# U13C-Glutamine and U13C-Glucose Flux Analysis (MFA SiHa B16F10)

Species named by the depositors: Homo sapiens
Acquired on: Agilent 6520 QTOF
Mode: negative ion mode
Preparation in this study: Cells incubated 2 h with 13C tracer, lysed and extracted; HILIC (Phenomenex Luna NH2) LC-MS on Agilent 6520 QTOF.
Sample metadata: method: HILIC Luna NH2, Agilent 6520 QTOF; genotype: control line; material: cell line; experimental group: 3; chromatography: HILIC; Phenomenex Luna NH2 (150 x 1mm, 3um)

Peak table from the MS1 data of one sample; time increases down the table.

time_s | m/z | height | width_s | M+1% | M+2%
715 | 802.945 | 1.4e3 | 49 | - | -
715 | 462.923 | 1.2e3 | 12 | - | -
715 | 898.870 | 1.2e3 | 17 | - | -
715 | 396.972 | 1.2e3 | 21 | - | -
715 | 690.977 | 1.0e3 | 10 | - | -
716 | 599.233 | 2.3e3 | 62 | 51 | -
716 | 265.149 | 1.6e3 | 8 | - | -
716 | 572.915 | 1.5e3 | 19 | - | -
716 | 802.935 | 1.4e3 | 10 | - | -
716 | 171.009 | 1.1e3 | 18 | - | -
717 | 632.940 | 2.3e3 | 30 | - | -
717 | 956.965 | 2.1e3 | 42 | - | -
717 | 704.892 | 1.4e3 | 19 | - | -
718 | 327.045 | 3.6e3 | 22 | - | -
718 | 638.943 | 2.1e3 | 79 | - | -
718 | 251.062 | 1.0e3 | 14 | - | -
719 | 409.048 | 2.5e3 | 17 | - | -
719 | 654.918 | 1.2e3 | 18 | - | -
719 | 384.951 | 1.2e3 | 7 | - | -
720 | 715.026 | 2.7e3 | 13 | - | -
720 | 628.891 | 2.0e3 | 62 | - | -
720 | 626.911 | 1.5e3 | 25 | - | -
720 | 736.915 | 1.1e3 | 6 | - | -
721 | 550.941 | 2.0e3 | 33 | - | -
721 | 732.881 | 1.6e3 | 19 | - | -
721 | 491.050 | 1.5e3 | 20 | - | -
722 | 389.027 | 1.3e3 | 22 | - | -
722 | 615.981 | 1.2e3 | 14 | - | -
722 | 796.945 | 1.0e3 | 13 | - | -
723 | 329.987 | 2.8e3 | 101 | - | -
723 | 650.887 | 1.9e3 | 63 | 45 | -
723 | 201.023 | 1.1e3 | 17 | - | -
724 | 714.942 | 1.6e3 | 8 | - | -
724 | 289.061 | 1.4e3 | 8 | - | -
724 | 359.113 | 1.0e3 | 18 | - | -
725 | 320.969 | 1.3e3 | 25 | - | -
726 | 440.945 | 3.3e3 | 69 | 16 | -
727 | 778.989 | 1.2e3 | 7 | - | -
727 | 292.081 | 1.0e3 | 17 | - | -
728 | 674.861 | 1.2e3 | 14 | 50 | -
729 | 544.919 | 1.9e3 | 46 | - | -
729 | 652.862 | 1.8e3 | 18 | - | -
729 | 662.894 | 1.0e3 | 13 | - | -
730 | 396.968 | 1.3e3 | 33 | - | -
730 | 720.932 | 1.1e3 | 14 | - | -
730 | 570.883 | 1.1e3 | 18 | - | -
731 | 540.903 | 1.3e3 | 14 | - | -
733 | 136.936 | 1.8e3 | 20 | - | -
733 | 522.932 | 1.7e3 | 14 | - | -
733 | 715.033 | 1.1e3 | 11 | - | -
735 | 386.937 | 2.0e3 | 43 | - | -
735 | 568.889 | 1.5e3 | 40 | - | -
735 | 594.839 | 1.0e3 | 5 | - | -
736 | 678.884 | 1.0e3 | 7 | - | -
737 | 221.053 | 2.8e3 | 20 | - | -
737 | 556.940 | 2.6e3 | 81 | - | -
737 | 302.948 | 1.5e3 | 16 | - | -
737 | 211.079 | 1.4e3 | 17 | - | -
737 | 572.910 | 1.4e3 | 8 | - | -
737 | 570.873 | 1.3e3 | 8 | - | -
738 | 304.938 | 1.4e3 | 50 | - | -
738 | 492.897 | 1.2e3 | 7 | - | -
738 | 359.098 | 1.2e3 | 7 | - | -
738 | 548.953 | 1.2e3 | 18 | - | -
739 | 258.986 | 3.3e3 | 146 | - | -
739 | 462.923 | 1.3e3 | 18 | - | -
739 | 201.025 | 1.2e3 | 11 | - | -
740 | 443.126 | 1.6e3 | 34 | - | -
740 | 170.055 | 1.2e3 | 27 | - | -
740 | 336.962 | 1.2e3 | 20 | - | -
740 | 738.966 | 1.2e3 | 7 | - | -
740 | 592.852 | 1.0e3 | 18 | - | -
742 | 622.900 | 1.7e3 | 8 | - | -
742 | 568.874 | 1.4e3 | 17 | - | -
742 | 574.900 | 1.3e3 | 12 | - | -
743 | 384.953 | 1.5e3 | 61 | - | -
743 | 570.860 | 1.2e3 | 8 | - | -
744 | 337.110 | 1.6e3 | 44 | - | -
744 | 628.874 | 1.5e3 | 19 | 39 | -
744 | 676.826 | 1.1e3 | 20 | - | -
745 | 380.929 | 1.3e3 | 47 | - | -
745 | 490.916 | 1.1e3 | 33 | - | -
746 | 201.070 | 1.6e3 | 22 | - | -
746 | 308.100 | 1.6e3 | 22 | - | -
746 | 464.904 | 1.2e3 | 35 | - | -
746 | 288.968 | 1.2e3 | 19 | - | -
747 | 340.991 | 2.5e3 | 39 | - | -
747 | 308.096 | 2.0e3 | 9 | - | -
747 | 468.934 | 1.4e3 | 25 | - | -
748 | 331.266 | 1.0e3 | 37 | - | -
749 | 177.984 | 1.9e3 | 128 | - | -
749 | 419.111 | 1.3e3 | 39 | - | -
750 | 474.940 | 3.4e3 | 51 | - | -
750 | 498.896 | 1.2e3 | 18 | - | -
751 | 594.809 | 1.5e3 | 12 | - | -
751 | 435.947 | 1.0e3 | 57 | - | -
752 | 247.983 | 1.9e3 | 53 | - | -
752 | 302.950 | 1.8e3 | 54 | - | -
752 | 652.853 | 1.4e3 | 14 | - | -
752 | 516.855 | 1.3e3 | 27 | - | -
752 | 410.893 | 1.2e3 | 59 | - | -
752 | 292.070 | 1.1e3 | 20 | - | -
753 | 359.094 | 1.4e3 | 33 | - | -
753 | 444.967 | 1.1e3 | 8 | - | -
753 | 286.905 | 1.1e3 | 14 | - | -
753 | 568.883 | 1.0e3 | 11 | - | -
754 | 99.006 | 2.7e3 | 119 | - | -
754 | 288.057 | 1.8e3 | 22 | - | -
754 | 174.954 | 1.6e3 | 6 | - | -
754 | 201.024 | 1.2e3 | 90 | - | -
754 | 378.152 | 1.1e3 | 24 | - | -
756 | 255.232 | 2.0e3 | 77 | - | -
756 | 1030.013 | 1.4e3 | 13 | - | -
756 | 492.893 | 1.3e3 | 14 | - | -
757 | 570.856 | 1.2e3 | 24 | - | -
758 | 289.062 | 1.5e3 | 13 | - | -
758 | 540.827 | 1.4e3 | 16 | - | -
758 | 369.981 | 1.0e3 | 5 | - | -
759 | 458.908 | 2.3e3 | 54 | - | -
759 | 540.907 | 1.8e3 | 31 | - | -
760 | 131.082 | 3.4e3 | 58 | - | -
760 | 450.832 | 1.0e3 | 11 | - | -
761 | 705.989 | 3.5e3 | 4 | - | -
761 | 120.036 | 1.7e3 | 20 | - | -
761 | 691.975 | 1.3e3 | 9 | - | -
761 | 155.947 | 1.3e3 | 24 | - | -
761 | 482.867 | 1.1e3 | 40 | - | -
762 | 277.093 | 1.5e3 | 23 | - | -
762 | 222.928 | 1.5e3 | 9 | - | -
762 | 380.932 | 1.1e3 | 10 | - | -
762 | 464.896 | 1.1e3 | 11 | - | -
762 | 640.777 | 1.1e3 | 46 | - | -
763 | 288.971 | 1.1e3 | 15 | - | -
763 | 492.897 | 1.0e3 | 7 | - | -
764 | 288.062 | 1.5e3 | 10 | - | -
767 | 376.903 | 3.0e3 | 10 | - | -
767 | 880.016 | 1.3e3 | 10 | - | -
767 | 369.977 | 1.1e3 | 28 | - | -
767 | 406.156 | 1.0e3 | 16 | - | -
768 | 195.081 | 3.2e3 | 7 | - | -
768 | 304.933 | 1.5e3 | 34 | - | -
768 | 336.959 | 1.2e3 | 48 | - | -
768 | 336.906 | 1.1e3 | 38 | - | -
769 | 428.851 | 1.5e3 | 22 | - | -
769 | 298.922 | 1.0e3 | 37 | - | -
770 | 238.958 | 1.8e3 | 59 | - | -
770 | 341.037 | 1.1e3 | 12 | - | -
771 | 183.005 | 2.1e3 | 116 | - | -
771 | 178.981 | 1.4e3 | 77 | - | -
773 | 534.813 | 2.0e3 | 59 | - | -
773 | 178.058 | 1.5e3 | 76 | - | -
774 | 376.905 | 3.3e3 | 67 | - | -
774 | 416.895 | 1.7e3 | 69 | - | -
774 | 440.940 | 1.5e3 | 29 | - | -
774 | 267.069 | 1.5e3 | 8 | - | -
774 | 546.842 | 1.4e3 | 4 | - | -
774 | 640.785 | 1.0e3 | 15 | - | -
775 | 328.895 | 1.4e3 | 36 | - | -
775 | 301.050 | 1.3e3 | 59 | - | -
776 | 289.062 | 1.4e3 | 14 | - | -
776 | 193.051 | 1.4e3 | 11 | - | -
776 | 594.788 | 1.4e3 | 31 | - | -
776 | 556.799 | 1.3e3 | 69 | - | -
776 | 233.048 | 1.0e3 | 27 | - | -
777 | 94.981 | 2.5e3 | 112 | - | -
777 | 930.687 | 1.7e3 | 58 | - | -
778 | 206.966 | 1.1e3 | 42 | - | -
779 | 164.974 | 2.9e3 | 42 | - | -
781 | 286.897 | 1.1e3 | 12 | - | -
782 | 304.930 | 1.4e3 | 21 | - | -
783 | 341.041 | 1.0e3 | 9 | - | -
784 | 347.887 | 1.4e3 | 30 | - | -
784 | 718.760 | 1.3e3 | 55 | - | -
784 | 221.054 | 1.1e3 | 35 | - | -
785 | 276.942 | 2.9e3 | 158 | - | -
785 | 540.824 | 2.0e3 | 33 | - | -
786 | 407.012 | 1.2e3 | 36 | - | -
787 | 512.832 | 2.1e3 | 65 | - | -
787 | 441.126 | 1.3e3 | 8 | - | -
787 | 450.833 | 1.2e3 | 26 | - | -
788 | 428.849 | 1.7e3 | 48 | - | -
788 | 247.983 | 1.2e3 | 20 | - | -
789 | 540.820 | 1.9e3 | 34 | - | -
789 | 146.028 | 1.2e3 | 32 | - | -
789 | 367.882 | 1.2e3 | 25 | - | -
790 | 328.891 | 1.9e3 | 33 | - | -
790 | 322.890 | 1.1e3 | 10 | - | -
791 | 164.969 | 2.6e3 | 14 | - | -
791 | 355.041 | 1.6e3 | 21 | - | -
792 | 368.885 | 1.9e3 | 49 | - | -
792 | 415.059 | 1.1e3 | 13 | - | -
793 | 434.855 | 2.8e3 | 54 | - | -
793 | 255.107 | 1.3e3 | 22 | - | -
793 | 286.899 | 1.1e3 | 16 | - | -
793 | 377.022 | 1.0e3 | 13 | - | -
794 | 174.956 | 1.4e3 | 73 | - | -
795 | 824.723 | 2.9e3 | 52 | - | -
795 | 562.803 | 1.5e3 | 57 | - | -
795 | 441.133 | 1.3e3 | 33 | - | -
795 | 288.895 | 1.2e3 | 20 | - | -
